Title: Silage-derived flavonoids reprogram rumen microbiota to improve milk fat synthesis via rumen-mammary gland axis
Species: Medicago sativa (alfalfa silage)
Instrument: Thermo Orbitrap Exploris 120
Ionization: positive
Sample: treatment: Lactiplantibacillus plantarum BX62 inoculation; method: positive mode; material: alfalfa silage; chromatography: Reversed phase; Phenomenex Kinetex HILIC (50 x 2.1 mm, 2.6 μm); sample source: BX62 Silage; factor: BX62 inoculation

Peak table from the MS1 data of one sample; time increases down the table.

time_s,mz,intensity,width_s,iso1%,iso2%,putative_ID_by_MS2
6,84.0806,1.4e7,6,-,-,C5H10N+
12,84.0806,1.3e7,3,-,-,C5H10N+
19,101.0081,7.8e7,1,-,-,
19,82.0136,3.1e7,1,-,-,
19,126.0217,2.2e7,1,-,-,
19,125.0249,1.9e7,1,-,-,
19,103.0057,1.1e7,1,-,-,
19,201.0970,3.2e7,3,10,14,
19,162.0659,1.6e7,3,17,10,
20,184.0815,2.1e8,3,12,15,
20,203.0763,1.8e8,3,13,14,
20,82.5368,1.8e8,1,1,-,
20,161.0656,1.6e8,3,-,-,
20,184.0453,1.4e8,3,11,14,
20,142.0348,1.4e8,3,2,14,
20,101.0082,1.3e8,2,2,14,
20,203.1125,1.3e8,3,13,14,
20,119.0188,8.5e7,3,2,14,
20,161.0293,8.1e7,3,-,-,
20,165.0506,6.8e7,3,3,16,
20,163.0632,2.3e7,3,7,-,
20,144.0559,1.5e7,3,13,8,
20,221.0868,1.3e7,3,14,13,
20,163.0268,1.3e7,3,5,-,
20,120.0196,1.0e7,3,13,-,
20,124.0242,2.3e8,3,4,14,
20,143.0551,1.4e8,3,3,14,
20,74.5304,8.2e7,2,-,-,
20,261.0303,7.7e7,2,27,27,
20,243.0197,7.1e7,2,25,25,
20,303.0773,7.1e7,2,31,27,
20,285.0666,6.3e7,2,30,26,
20,143.0188,5.9e7,3,11,15,
20,325.0103,3.5e7,2,-,-,
20,266.0357,3.5e7,2,29,27,
20,98.9751,3.3e7,2,2,-,
20,258.9973,2.9e7,2,13,15,
20,125.0250,2.8e7,3,8,5,
20,140.0018,2.8e7,3,5,-,
20,284.0463,2.5e7,2,-,-,
20,345.1242,2.2e7,2,36,25,
20,240.9867,1.8e7,2,12,12,
20,74.0332,1.8e7,3,-,-,
20,159.0327,1.7e7,3,6,-,
20,82.9975,1.6e7,3,11,12,
20,225.0089,1.6e7,2,-,-,
20,326.0114,1.5e7,2,-,-,
20,158.9963,1.4e7,2,4,-,
20,467.0221,1.4e7,2,-,-,
20,326.0932,1.4e7,2,32,28,
20,327.0074,1.4e7,2,34,14,
20,301.0443,1.0e7,2,19,48,
20,73.5317,5.4e8,2,0,-,
20,82.5369,2.2e8,2,1,-,
20,82.0137,1.3e8,2,2,13,
20,74.0321,6.1e7,2,-,-,
20,70.0126,4.9e7,3,-,-,
20,123.0402,4.5e7,2,3,15,
20,100.0242,4.0e7,2,2,14,
20,81.5205,3.9e7,3,-,-,
20,71.0291,3.8e7,2,-,-,
20,83.5356,3.4e7,2,-,-,
20,83.0373,2.5e7,3,-,-,
20,142.0711,1.8e7,2,-,-,
20,83.0144,1.7e7,2,-,-,
20,102.0090,1.5e7,3,8,-,
20,94.0449,1.5e7,2,-,-,
20,97.9911,1.3e7,3,-,-,
20,90.5256,1.0e7,2,-,-,
21,74.5306,7.4e7,1,-,-,
21,147.1127,6.1e7,2,7,-,
21,130.0862,1.0e7,2,-,-,C6H12NO2+
21,133.0971,2.3e7,2,5,-,
21,216.0353,1.3e7,1,-,-,
21,278.9519,1.1e7,2,15,30,
21,233.0502,1.2e7,1,-,-,
21,215.0514,1.1e7,2,-,-,
22,219.0265,1.2e7,3,-,-,
22,104.1068,2.4e8,2,5,-,
22,226.9719,2.4e7,2,6,16,
22,171.0166,1.2e7,3,4,7,
22,136.9401,1.1e7,2,-,-,
23,208.9725,3.3e7,2,4,13,
23,221.1860,2.8e7,2,12,-,
23,142.0265,2.2e7,3,5,9,
23,166.9506,1.9e7,2,-,-,
23,195.9772,1.9e7,2,4,14,
23,165.9666,1.0e7,2,-,-,
23,233.0421,1.9e8,2,8,7,
23,156.0420,8.7e7,2,5,7,
23,212.1127,2.0e7,2,-,-,C7H18NO6+
23,191.9822,1.5e7,2,-,-,
23,185.9983,1.0e7,2,-,-,
23,176.0107,3.7e7,2,7,7,
23,249.0369,9.8e6,3,-,-,
24,182.0573,2.4e9,2,7,7,
24,247.2013,3.4e8,4,13,1,
24,104.1068,3.2e8,3,5,-,
24,299.1365,4.9e7,2,11,7,
24,154.0263,3.8e7,3,6,8,
